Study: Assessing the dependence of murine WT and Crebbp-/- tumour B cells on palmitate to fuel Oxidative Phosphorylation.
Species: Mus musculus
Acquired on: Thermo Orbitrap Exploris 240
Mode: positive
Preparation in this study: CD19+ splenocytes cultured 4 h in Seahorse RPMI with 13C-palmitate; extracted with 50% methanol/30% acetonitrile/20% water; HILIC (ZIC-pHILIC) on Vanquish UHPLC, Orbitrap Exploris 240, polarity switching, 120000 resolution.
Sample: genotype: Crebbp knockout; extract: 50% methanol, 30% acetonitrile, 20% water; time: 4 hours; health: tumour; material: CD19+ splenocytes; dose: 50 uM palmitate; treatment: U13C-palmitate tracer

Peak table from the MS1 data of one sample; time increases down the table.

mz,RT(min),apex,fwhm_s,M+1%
587.249,8.18,9.3e4,12,-
251.054,8.18,8.9e4,14,-
482.121,8.18,8.1e4,8,-
363.190,8.18,6.0e4,6,-
323.102,8.18,5.2e4,11,-
86.051,8.19,4.6e5,10,-
134.063,8.19,4.1e5,9,-
215.094,8.19,3.8e5,15,-
85.048,8.19,3.3e5,10,-
87.055,8.19,3.2e5,8,-
192.024,8.19,2.9e5,12,22
362.158,8.19,2.3e5,10,-
335.067,8.19,1.2e5,9,-
196.080,8.19,1.0e5,17,-
406.189,8.19,7.5e4,14,-
530.271,8.19,7.5e4,11,-
101.060,8.19,6.9e4,9,-
485.131,8.19,6.6e4,7,-
228.044,8.19,6.3e4,8,-
225.124,8.19,6.1e4,18,-
336.148,8.19,6.0e4,8,-
185.128,8.19,5.8e4,8,-
317.096,8.19,5.6e4,5,-
481.117,8.19,5.5e4,7,-
269.248,8.19,5.5e4,21,-
251.103,8.19,5.4e4,14,-
76.039,8.21,8.4e5,8,-
361.155,8.21,5.7e5,9,-
104.062,8.21,4.1e5,10,-
103.058,8.21,3.5e5,10,-
170.042,8.21,1.9e5,8,-
280.121,8.21,1.7e5,16,-
194.031,8.21,1.4e5,11,-
333.061,8.21,1.0e5,11,-
172.049,8.21,9.6e4,7,-
206.102,8.21,9.1e4,6,-
227.034,8.21,8.9e4,15,-
131.034,8.21,8.9e4,8,-
317.083,8.21,8.6e4,8,-
483.124,8.21,8.3e4,7,-
88.058,8.21,7.8e4,7,-
319.090,8.21,7.4e4,8,-
405.119,8.21,6.9e4,7,-
397.184,8.21,6.8e4,9,-
302.139,8.21,6.7e4,11,-
388.197,8.21,6.5e4,24,-
315.123,8.21,6.0e4,6,-
226.038,8.22,1.4e5,9,-
149.058,8.22,1.3e5,9,-
216.063,8.22,1.1e5,9,-
150.071,8.22,1.1e5,6,-
193.095,8.22,9.9e4,16,-
295.114,8.22,9.3e4,7,-
480.114,8.22,9.1e4,7,-
106.069,8.22,8.2e4,7,-
252.049,8.22,7.6e4,10,-
336.181,8.22,7.0e4,24,-
195.034,8.22,6.1e4,10,-
319.102,8.22,5.9e4,5,-
263.146,8.22,5.7e4,16,-
238.107,8.24,9.9e4,25,-
403.112,8.24,9.7e4,9,-
290.072,8.24,9.2e4,12,-
484.127,8.24,9.0e4,5,-
150.071,8.24,8.9e4,9,-
381.130,8.24,8.5e4,10,-
336.071,8.24,6.5e4,7,-
249.108,8.25,8.0e4,6,-
394.189,8.25,7.9e4,16,-
612.182,8.25,7.8e4,19,-
288.144,8.25,7.0e4,6,-
154.044,8.25,6.6e4,13,-
309.129,8.25,6.0e4,5,-
131.118,8.25,5.9e4,10,-
461.139,8.27,1.4e5,6,-
383.205,8.27,5.7e4,13,-
353.109,8.28,3.3e5,6,26
118.061,8.28,2.0e5,6,-
446.169,8.28,1.5e5,7,-
355.115,8.28,1.3e5,5,-
439.211,8.28,9.6e4,4,-
325.610,8.28,9.5e4,7,-
130.086,8.28,7.3e4,18,-
356.119,8.28,7.0e4,6,-
388.342,8.28,6.1e4,16,-
151.087,8.28,5.9e4,6,-
513.139,8.30,2.1e5,7,-
228.037,8.30,1.7e5,5,-
656.253,8.30,1.4e5,6,-
474.142,8.30,1.3e5,15,-
119.070,8.30,8.0e4,4,-
587.750,8.30,7.4e4,12,-
417.143,8.31,1.1e6,13,-
184.082,8.31,7.0e5,10,-
311.599,8.31,2.9e5,5,-
491.157,8.31,2.5e5,13,-
308.579,8.31,1.5e5,7,-
628.231,8.31,1.5e5,9,-
495.121,8.31,1.3e5,6,-
606.249,8.33,8.5e5,7,28
184.107,8.33,5.6e5,12,-
222.029,8.33,4.3e5,14,-
600.209,8.33,2.4e5,6,-
88.076,8.33,2.2e5,15,-
86.097,8.33,1.9e5,6,-
91.785,8.33,1.7e5,5,-
281.058,8.33,1.2e5,10,-
397.157,8.35,9.0e5,13,16
184.083,8.35,6.4e5,5,-
184.064,8.35,6.4e5,8,-
184.062,8.35,5.0e5,8,-
531.137,8.35,3.5e5,9,25
572.188,8.35,2.8e5,5,-
98.984,8.35,2.6e5,7,-
226.993,8.35,2.2e5,10,-
378.124,8.35,1.9e5,8,-
400.124,8.35,1.7e5,8,-
270.148,8.35,1.2e5,16,-
413.120,8.35,1.1e5,5,-
368.137,8.36,4.6e5,6,-
377.151,8.36,3.9e5,9,-
147.092,8.36,3.2e5,189,-
638.195,8.36,3.2e5,6,-
307.576,8.36,2.7e5,6,-
480.655,8.36,2.5e5,5,-
390.103,8.36,2.4e5,6,-
449.088,8.36,2.3e5,10,-
323.175,8.36,1.8e5,8,-
592.162,8.36,1.4e5,4,-
327.572,8.36,1.4e5,9,-
308.591,8.36,1.3e5,13,-
366.025,8.36,1.3e5,16,-
531.080,8.36,1.3e5,9,-
292.142,8.36,1.2e5,10,-
98.790,8.36,8.7e4,5,-
216.159,8.36,6.7e4,11,-
227.164,8.36,5.7e4,124,-
297.588,8.38,5.0e5,10,35
125.000,8.38,3.7e5,9,-
403.132,8.38,3.1e5,8,-
91.785,8.38,1.9e5,5,-
336.577,8.38,1.5e5,8,-
418.147,8.38,1.3e5,13,-
372.090,8.38,1.3e5,6,-
359.562,8.38,1.1e5,11,-
370.234,8.38,1.0e5,11,-
608.111,8.38,9.9e4,6,-
142.086,8.38,7.3e4,42,-
294.580,8.39,2.9e5,8,-
386.113,8.39,2.7e5,7,-
339.108,8.39,2.4e5,8,-
425.045,8.39,2.3e5,12,-
494.665,8.39,2.1e5,6,-
414.123,8.39,9.4e4,7,-
241.180,8.39,9.3e4,30,-
394.189,8.39,9.2e4,9,-
425.101,8.39,8.9e4,7,-
350.588,8.39,7.7e4,6,-
473.139,8.41,1.0e6,14,-
184.037,8.41,4.4e5,9,-
366.211,8.41,8.7e4,95,-
176.103,8.41,6.3e4,6,-
357.065,8.41,6.3e4,8,-
137.055,8.42,1.1e6,5,-
339.093,8.42,2.7e5,9,37
455.128,8.42,2.0e5,12,-
355.058,8.42,1.4e5,4,-
487.073,8.42,1.3e5,11,-
587.249,8.42,1.2e5,8,-
433.117,8.42,1.1e5,12,-
120.102,8.42,9.6e4,6,-
184.027,8.42,9.3e4,6,-
505.084,8.42,8.9e4,8,-
176.126,8.42,8.4e4,12,-
297.242,8.42,5.2e4,138,-
90.046,8.44,1.6e5,6,-
363.082,8.44,9.7e4,6,-
102.091,8.44,8.2e4,10,-
184.119,8.44,7.8e4,4,-
184.030,8.44,7.5e4,12,-
520.182,8.44,6.9e4,7,-
214.088,8.44,6.6e4,7,-
358.164,8.44,5.9e4,12,-
88.039,8.45,5.8e5,7,-
263.050,8.45,4.5e5,15,-
138.058,8.45,4.0e5,6,-
116.034,8.45,2.8e5,9,-
113.090,8.45,1.1e5,44,-
203.086,8.45,1.0e5,21,-
310.098,8.45,9.8e4,20,-
246.156,8.45,9.6e4,6,-
229.199,8.45,8.4e4,34,-
184.095,8.45,7.8e4,6,-
490.102,8.45,7.6e4,6,-
117.038,8.45,7.5e4,7,-
472.118,8.45,6.8e4,6,-
488.096,8.45,6.6e4,5,-
342.103,8.45,6.2e4,6,-
119.070,8.45,6.1e4,5,-
386.101,8.45,6.1e4,6,-
551.116,8.45,5.8e4,9,-
479.246,8.45,5.5e4,10,-
89.043,8.47,2.0e5,7,-
305.029,8.47,1.6e5,7,-
74.024,8.47,1.2e5,9,-
162.076,8.47,1.0e5,6,-
118.041,8.47,9.0e4,7,-
226.995,8.47,8.1e4,8,-
215.103,8.47,7.2e4,19,-
132.102,8.47,7.0e4,49,-
232.112,8.47,5.6e4,29,-
208.133,8.47,5.2e4,24,-
340.028,8.48,4.6e5,9,-
284.033,8.48,3.3e5,21,-
150.128,8.48,2.8e5,159,-
212.106,8.48,1.2e5,5,-
133.061,8.48,9.3e4,10,-
389.097,8.48,8.2e4,14,-
226.180,8.48,7.1e4,6,-
308.039,8.48,6.5e4,6,-
156.077,8.50,7.3e5,8,-
361.075,8.50,1.8e5,9,35
307.036,8.50,1.0e5,8,-
129.066,8.50,9.7e4,37,-
306.076,8.50,5.9e4,15,-
345.133,8.50,5.5e4,5,-
213.185,8.50,5.1e4,13,-
330.073,8.51,2.3e5,19,-
180.015,8.51,9.9e4,12,-
316.162,8.51,8.6e4,18,-
685.204,8.51,5.9e4,24,-
245.113,8.53,3.2e5,9,14
178.009,8.53,2.3e5,12,-
456.201,8.53,1.0e5,7,-
547.228,8.53,8.8e4,4,-
495.121,8.53,8.4e4,17,-
541.161,8.53,6.3e4,12,-
213.018,8.53,5.9e4,17,-
559.158,8.54,9.2e5,12,20
148.060,8.54,8.3e5,5,-
336.140,8.54,4.6e5,7,14
358.122,8.54,4.5e5,8,16
637.136,8.54,2.8e5,8,22
416.028,8.54,6.2e4,10,-
183.102,8.54,5.8e4,197,-
165.147,8.56,5.6e4,59,-
118.086,8.58,6.6e5,4,-
212.090,8.58,3.7e5,18,-
213.101,8.58,1.6e5,11,-
569.210,8.58,9.0e4,9,-
349.074,8.58,7.5e4,18,-
151.097,8.58,7.0e4,19,-
228.037,8.59,9.4e4,22,-
234.074,8.59,8.7e4,11,-
110.071,8.59,7.9e4,24,-
370.052,8.59,7.3e4,16,-
157.097,8.59,5.6e4,49,-
383.204,8.59,5.6e4,38,-
156.077,8.61,7.8e5,8,7
587.750,8.61,5.2e4,8,-
118.086,8.62,6.8e5,9,-
656.253,8.62,1.8e5,15,31
461.139,8.62,1.6e5,20,-
193.095,8.62,1.2e5,29,-
502.728,8.62,1.1e5,16,-
165.102,8.62,5.8e4,122,-
426.048,8.62,5.4e4,18,-
182.190,8.62,5.4e4,28,-
250.051,8.64,9.8e5,37,9
888.787,8.64,1.4e5,11,115
238.107,8.64,6.8e4,38,-
667.594,8.64,5.1e4,8,-
406.189,8.65,3.2e5,18,-
511.733,8.65,1.6e5,17,-
207.089,8.65,1.0e5,9,-
263.146,8.65,7.2e4,23,-
421.174,8.65,6.6e4,32,-
227.200,8.65,5.3e4,149,-
95.061,8.67,1.1e6,5,-
489.115,8.67,2.7e5,9,17
205.082,8.67,2.3e5,8,19
339.621,8.67,1.0e5,21,-
176.092,8.67,7.5e4,42,-
616.288,8.67,5.1e4,21,-
560.079,8.69,1.8e5,9,-
667.344,8.69,9.2e4,9,-
667.093,8.69,8.6e4,12,-
166.975,8.69,5.6e4,24,-
397.184,8.70,1.8e5,15,33
139.018,8.70,1.7e5,31,-
512.235,8.70,8.3e4,17,-
442.186,8.70,6.3e4,11,-
194.102,8.70,5.5e4,33,-
156.077,8.72,6.7e5,6,-
231.098,8.72,3.3e5,10,19
610.233,8.73,1.9e5,13,-
431.073,8.73,1.8e5,8,-
291.069,8.73,1.5e5,24,-
600.284,8.73,1.1e5,28,-
298.097,8.73,1.0e5,28,-
406.203,8.73,8.7e4,28,-
582.273,8.73,8.7e4,23,-
343.165,8.73,8.5e4,16,-
275.091,8.73,6.7e4,25,-
666.842,8.73,6.4e4,6,-
95.061,8.75,1.1e6,8,-
98.071,8.75,7.7e5,4,-
85.076,8.75,5.5e5,6,-
103.087,8.75,5.3e5,4,-
126.103,8.75,1.3e5,9,-
406.691,8.75,1.2e5,16,-
347.025,8.75,7.6e4,9,-
87.055,8.75,5.4e4,14,-
212.099,8.77,1.1e6,4,-
315.301,8.77,6.9e4,43,-
404.161,8.77,6.2e4,25,-
162.929,8.77,5.2e4,24,-
325.043,8.78,2.2e5,9,23
123.040,8.78,1.4e5,32,-
250.094,8.78,1.1e5,15,-
216.066,8.78,7.9e4,34,-
128.954,8.78,7.8e4,23,-
255.064,8.78,7.1e4,6,-
256.059,8.78,7.1e4,21,-
161.107,8.80,6.4e5,232,-
156.077,8.80,5.5e5,18,-
405.200,8.80,3.9e5,28,-
191.066,8.80,1.1e5,7,-
507.152,8.80,6.3e4,10,-
118.086,8.81,6.6e5,8,-
296.064,8.81,5.0e5,8,12
337.041,8.81,8.4e4,8,-
96.957,8.81,6.5e4,25,-
103.062,8.83,2.6e5,13,-
315.059,8.83,2.3e5,7,-
262.103,8.83,1.0e5,8,-
819.177,8.83,6.4e4,7,-
95.061,8.84,1.1e6,7,-
630.071,8.84,2.7e5,9,45
314.149,8.84,1.8e5,13,-
625.116,8.84,1.6e5,9,38
652.054,8.84,7.7e4,9,48
276.119,8.84,5.1e4,15,-
608.089,8.86,7.8e5,8,29
610.096,8.86,5.7e5,8,35
241.031,8.86,4.4e5,11,9
212.044,8.86,2.5e5,7,-
632.078,8.86,2.2e5,7,33
263.013,8.86,1.3e5,10,-
627.123,8.86,1.2e5,8,43
261.121,8.86,8.4e4,25,-
423.131,8.86,5.6e4,6,-
159.088,8.87,1.5e5,8,-
290.035,8.87,9.6e4,23,-
204.086,8.87,6.3e4,11,-
97.991,8.89,2.5e5,40,-
92.071,8.89,1.1e5,43,-
132.077,8.89,1.0e5,5,-
132.066,8.89,9.4e4,5,-
486.281,8.91,8.8e4,31,-
212.033,8.91,6.8e4,26,-
343.154,8.91,5.6e4,80,-
241.049,8.92,1.3e5,7,-
450.019,8.94,8.2e5,8,11
661.107,8.94,1.5e5,6,23
506.014,8.94,1.5e5,7,-
527.996,8.94,8.7e4,7,-
465.993,8.94,5.5e4,5,-
507.010,8.94,5.1e4,6,-
472.001,8.95,2.1e5,8,-
855.066,8.95,1.1e5,6,-
491.033,8.95,7.0e4,8,-
465.984,8.95,5.7e4,6,-
235.106,8.97,6.2e4,8,-
591.038,8.98,1.8e5,6,-
607.003,8.98,6.6e4,7,-
397.078,8.98,6.5e4,6,-
185.990,9.00,2.4e5,9,-
357.123,9.00,2.2e5,15,-
241.986,9.00,1.3e5,6,-
211.169,9.00,5.6e4,201,-
569.056,9.02,6.4e5,11,14
375.096,9.02,2.5e5,9,-
364.994,9.02,1.3e5,7,-
732.058,9.02,1.2e5,6,-
611.012,9.02,7.6e4,7,-
391.061,9.02,6.4e4,4,-
780.144,9.02,5.8e4,8,-
95.061,9.03,1.1e6,7,-
710.075,9.03,3.2e5,8,21
327.009,9.03,2.2e5,10,-
212.106,9.03,1.6e5,10,-
349.055,9.03,1.5e5,9,-
212.110,9.03,9.2e4,6,-
490.074,9.03,7.6e4,7,-
323.175,9.03,5.7e4,8,-
329.280,9.03,5.7e4,40,-
212.089,9.05,4.7e5,11,-
382.201,9.05,2.6e5,43,-
635.153,9.05,1.7e5,7,-
